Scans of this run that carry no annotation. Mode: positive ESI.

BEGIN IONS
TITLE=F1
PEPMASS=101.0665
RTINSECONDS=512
101.0709 100
100.5081 22
END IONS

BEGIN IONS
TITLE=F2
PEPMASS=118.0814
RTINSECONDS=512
118.0840 100
114.9536 12
END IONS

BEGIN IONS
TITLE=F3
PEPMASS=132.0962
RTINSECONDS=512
117.9583 25
109.5136 43
108.5170 100
99.5081 31
86.0970 82
END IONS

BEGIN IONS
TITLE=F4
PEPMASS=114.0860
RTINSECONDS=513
114.1669 5
114.0888 100
114.0655 49
113.0736 8
END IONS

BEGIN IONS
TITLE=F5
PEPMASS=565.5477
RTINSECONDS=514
327.3288 14
311.3171 16
310.3140 81
309.3226 28
299.3028 15
284.2843 20
282.2797 100
281.3012 23
270.2463 12
198.8785 14
END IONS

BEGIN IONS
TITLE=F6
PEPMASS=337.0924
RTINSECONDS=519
297.1411 66
235.8851 85
218.0984 65
190.9003 67
180.0943 79
125.0208 100
END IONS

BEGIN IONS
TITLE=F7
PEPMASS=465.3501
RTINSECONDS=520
463.2894 83
462.9828 51
451.2743 50
441.8818 56
416.8696 18
398.8139 81
397.2921 19
297.2816 75
246.1474 100
END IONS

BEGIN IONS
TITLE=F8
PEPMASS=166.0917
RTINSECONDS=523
149.0255 86
148.0891 52
125.0865 44
125.0698 85
99.0538 100
96.0424 60
91.0538 55
END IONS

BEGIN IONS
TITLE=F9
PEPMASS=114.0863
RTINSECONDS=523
111.5136 100
87.5889 15
END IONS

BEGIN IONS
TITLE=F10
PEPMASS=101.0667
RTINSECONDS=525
101.0696 100
101.0132 14
100.0729 22
END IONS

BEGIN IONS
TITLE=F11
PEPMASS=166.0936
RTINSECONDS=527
166.0951 100
164.1181 24
125.1027 10
123.0928 14
END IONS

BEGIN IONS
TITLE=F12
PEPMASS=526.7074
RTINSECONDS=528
251.1892 33
232.0710 27
224.0845 21
209.9187 20
208.9090 39
197.2242 23
191.9025 23
190.9031 100
188.0650 27
101.1218 26
END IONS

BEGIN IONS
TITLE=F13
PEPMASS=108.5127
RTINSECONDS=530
99.5107 100
END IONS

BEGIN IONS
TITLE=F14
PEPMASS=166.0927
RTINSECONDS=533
138.0614 72
125.0835 97
124.0851 100
82.9434 72
END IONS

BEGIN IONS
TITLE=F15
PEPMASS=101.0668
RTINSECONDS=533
101.0715 100
100.1088 10
100.0747 14
END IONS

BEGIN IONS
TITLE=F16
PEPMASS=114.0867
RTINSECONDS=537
114.0897 100
106.4872 2
END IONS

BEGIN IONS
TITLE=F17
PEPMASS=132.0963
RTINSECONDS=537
114.3476 8
109.5158 8
108.5181 45
106.6583 8
100.5110 55
99.5103 100
88.6614 14
86.0956 91
END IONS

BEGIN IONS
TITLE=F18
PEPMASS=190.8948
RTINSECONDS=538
175.7946 21
173.0295 85
150.1015 100
149.0765 59
109.0341 22
END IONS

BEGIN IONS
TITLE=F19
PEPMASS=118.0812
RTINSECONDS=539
118.1048 21
118.0844 100
END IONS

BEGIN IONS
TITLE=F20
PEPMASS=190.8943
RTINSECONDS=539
190.8971 51
189.1144 61
175.0951 63
174.9590 58
168.0687 100
133.9318 69
133.0820 86
132.0593 39
119.0864 77
END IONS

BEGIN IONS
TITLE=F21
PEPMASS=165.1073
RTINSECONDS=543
124.0740 100
119.0832 31
91.9786 10
END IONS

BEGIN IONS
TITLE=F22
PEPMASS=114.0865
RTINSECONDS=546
96.9953 100
END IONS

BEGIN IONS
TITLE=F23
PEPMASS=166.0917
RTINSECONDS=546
166.0931 17
150.0481 16
149.0767 16
125.0804 22
124.0871 100
END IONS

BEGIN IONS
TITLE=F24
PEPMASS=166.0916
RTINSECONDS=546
160.8398 12
125.1038 61
124.0845 100
110.0973 70
END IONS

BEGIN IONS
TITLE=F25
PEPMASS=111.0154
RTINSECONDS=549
109.5120 19
108.5147 31
101.5149 20
100.5093 19
99.5107 100
91.5034 17
END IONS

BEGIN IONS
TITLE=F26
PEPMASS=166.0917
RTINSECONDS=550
124.0863 100
91.9786 12
80.9492 38
END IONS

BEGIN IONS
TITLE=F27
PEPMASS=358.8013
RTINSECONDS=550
357.1882 20
339.8600 7
274.0258 12
224.1068 13
190.9013 100
188.9096 12
132.9843 14
END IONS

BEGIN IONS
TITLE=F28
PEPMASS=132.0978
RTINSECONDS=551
132.1007 100
126.9577 12
124.9657 32
86.0934 52
END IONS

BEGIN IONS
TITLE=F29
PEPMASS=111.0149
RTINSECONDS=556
109.0178 100
END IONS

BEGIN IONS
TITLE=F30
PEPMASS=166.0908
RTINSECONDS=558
148.0840 100
124.0874 67
121.0757 91
END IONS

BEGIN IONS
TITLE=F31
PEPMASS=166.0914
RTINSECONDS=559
149.0793 20
125.0820 60
124.0844 100
101.0671 25
END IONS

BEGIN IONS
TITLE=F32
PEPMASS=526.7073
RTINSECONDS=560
523.4676 15
511.4662 15
506.5157 16
356.8401 15
202.0962 25
192.8970 18
190.9335 26
190.9012 100
188.9018 18
115.0775 18
END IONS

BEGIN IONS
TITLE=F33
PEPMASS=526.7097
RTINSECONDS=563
524.3099 7
457.2719 9
282.2507 18
281.2684 18
252.8814 18
231.1278 21
209.9199 16
192.0818 18
190.9002 100
END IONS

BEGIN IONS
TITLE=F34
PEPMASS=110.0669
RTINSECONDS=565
110.0702 100
105.9815 3
END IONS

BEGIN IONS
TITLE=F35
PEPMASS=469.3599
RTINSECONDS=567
467.3594 100
449.3696 41
449.0627 47
425.0400 47
422.3325 41
364.7382 31
290.9583 43
239.1514 41
214.0560 42
169.0579 67
END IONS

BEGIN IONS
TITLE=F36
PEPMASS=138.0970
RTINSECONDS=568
138.0994 100
121.0743 29
110.0810 42
END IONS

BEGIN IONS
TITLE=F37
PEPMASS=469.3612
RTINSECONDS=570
467.3598 53
467.3012 69
449.3707 57
431.7967 78
357.2150 73
274.1839 63
205.1457 55
180.8735 17
175.0385 81
115.0730 100
END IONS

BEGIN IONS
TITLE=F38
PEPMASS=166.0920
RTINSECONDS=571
166.0954 100
148.0823 17
138.9759 3
125.0845 19
124.0922 19
120.0785 13
END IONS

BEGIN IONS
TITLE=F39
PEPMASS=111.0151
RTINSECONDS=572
98.0056 100
END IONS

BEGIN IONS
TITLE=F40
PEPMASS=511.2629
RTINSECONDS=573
473.7939 18
470.3896 18
467.3631 12
465.7839 18
343.0780 16
300.0770 14
160.9426 14
142.9666 11
142.9378 100
101.0589 10
END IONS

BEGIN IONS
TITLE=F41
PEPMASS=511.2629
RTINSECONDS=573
509.3622 6
470.3837 6
469.3763 17
375.8135 12
342.8634 7
262.8673 9
184.8882 6
160.9483 10
144.9321 8
142.9371 100
END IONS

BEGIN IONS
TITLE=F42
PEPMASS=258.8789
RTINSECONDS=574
253.9005 18
202.1886 5
202.0929 51
175.0366 51
156.9943 22
90.9754 100
END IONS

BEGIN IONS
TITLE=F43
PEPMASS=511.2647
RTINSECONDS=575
469.3841 15
210.9995 5
160.9466 7
158.9648 4
144.9417 10
142.9373 100
END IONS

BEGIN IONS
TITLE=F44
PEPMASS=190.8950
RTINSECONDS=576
173.0852 62
172.0750 100
END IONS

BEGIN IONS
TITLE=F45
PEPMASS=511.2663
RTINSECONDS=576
469.3965 12
468.9777 6
465.7719 6
376.8783 8
216.9188 8
174.9411 7
160.9472 19
144.9332 7
143.0416 7
142.9359 100
END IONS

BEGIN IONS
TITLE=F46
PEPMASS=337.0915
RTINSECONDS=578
321.2227 83
222.0385 100
171.0872 66
END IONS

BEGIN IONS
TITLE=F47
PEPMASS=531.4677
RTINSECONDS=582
529.3008 47
525.3818 37
522.1744 37
497.0636 31
384.9687 30
359.2624 37
200.2340 53
191.1726 32
160.9469 43
142.9377 100
END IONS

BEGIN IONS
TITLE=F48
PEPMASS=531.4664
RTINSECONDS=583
529.4623 22
511.2800 100
510.8876 31
427.2993 22
392.9185 20
294.9291 27
274.8384 45
161.0654 19
142.9395 61
81.0310 28
END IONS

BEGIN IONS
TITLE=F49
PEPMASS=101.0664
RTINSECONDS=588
101.1035 10
101.0699 100
100.1136 12
END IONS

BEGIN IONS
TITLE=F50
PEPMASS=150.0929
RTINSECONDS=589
110.0751 100
109.0721 33
80.9452 97
END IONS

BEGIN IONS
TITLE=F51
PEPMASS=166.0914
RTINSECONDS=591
166.0953 37
124.0827 100
END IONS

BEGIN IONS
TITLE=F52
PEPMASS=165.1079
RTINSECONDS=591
165.1110 100
149.0684 7
125.1054 4
125.0668 8
97.0756 1
96.9207 8
83.0832 7
83.0591 8
82.0634 6
END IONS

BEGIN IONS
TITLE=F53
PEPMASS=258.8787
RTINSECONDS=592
257.1400 12
231.8836 12
190.9680 22
140.9559 13
129.0518 18
91.0727 7
90.9752 100
END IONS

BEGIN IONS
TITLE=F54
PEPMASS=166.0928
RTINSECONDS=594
166.0914 100
148.0884 25
124.0898 73
122.0818 32
80.9474 21
END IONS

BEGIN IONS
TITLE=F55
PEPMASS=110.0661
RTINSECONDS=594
110.1506 6
110.0704 100
109.9736 12
109.0753 59
END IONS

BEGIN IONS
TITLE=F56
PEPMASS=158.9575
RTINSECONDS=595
135.9807 7
90.9764 100
END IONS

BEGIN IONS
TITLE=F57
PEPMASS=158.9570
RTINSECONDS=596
108.9863 8
90.9751 100
END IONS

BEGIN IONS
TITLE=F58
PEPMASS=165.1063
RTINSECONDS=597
148.0699 40
147.0885 39
125.0823 100
124.0857 6
96.0527 30
83.0583 53
END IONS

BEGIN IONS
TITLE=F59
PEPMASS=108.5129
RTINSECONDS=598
106.0136 51
102.0328 17
100.0338 26
98.0127 100
97.0260 37
97.0079 63
95.0307 18
89.9603 28
88.0212 41
87.0047 20
END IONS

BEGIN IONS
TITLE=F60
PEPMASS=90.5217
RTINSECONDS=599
88.0221 100
79.0163 26
END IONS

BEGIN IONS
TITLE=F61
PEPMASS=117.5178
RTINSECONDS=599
114.9526 58
108.9578 69
104.0372 100
101.0692 89
100.0234 56
98.9579 70
98.0088 68
95.0276 17
END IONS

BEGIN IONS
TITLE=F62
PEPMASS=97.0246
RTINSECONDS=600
95.0126 17
90.0116 7
87.0042 100
78.9926 15
END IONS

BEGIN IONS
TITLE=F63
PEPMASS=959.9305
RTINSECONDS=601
957.0147 100
789.3803 54
765.4384 51
758.6584 53
643.3939 48
419.3217 42
401.1668 42
283.0240 55
232.9300 46
121.0659 42
END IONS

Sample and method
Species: Homo sapiens
MS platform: maXis
Preparation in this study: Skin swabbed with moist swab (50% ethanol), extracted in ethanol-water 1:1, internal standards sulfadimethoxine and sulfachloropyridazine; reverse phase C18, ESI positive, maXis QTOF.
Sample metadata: extract: ethanol-water 1:1; clinical group: healthy; method: C18 reverse phase, ESI positive, maXis; material: facial skin swab
Data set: Shiseido skin samples
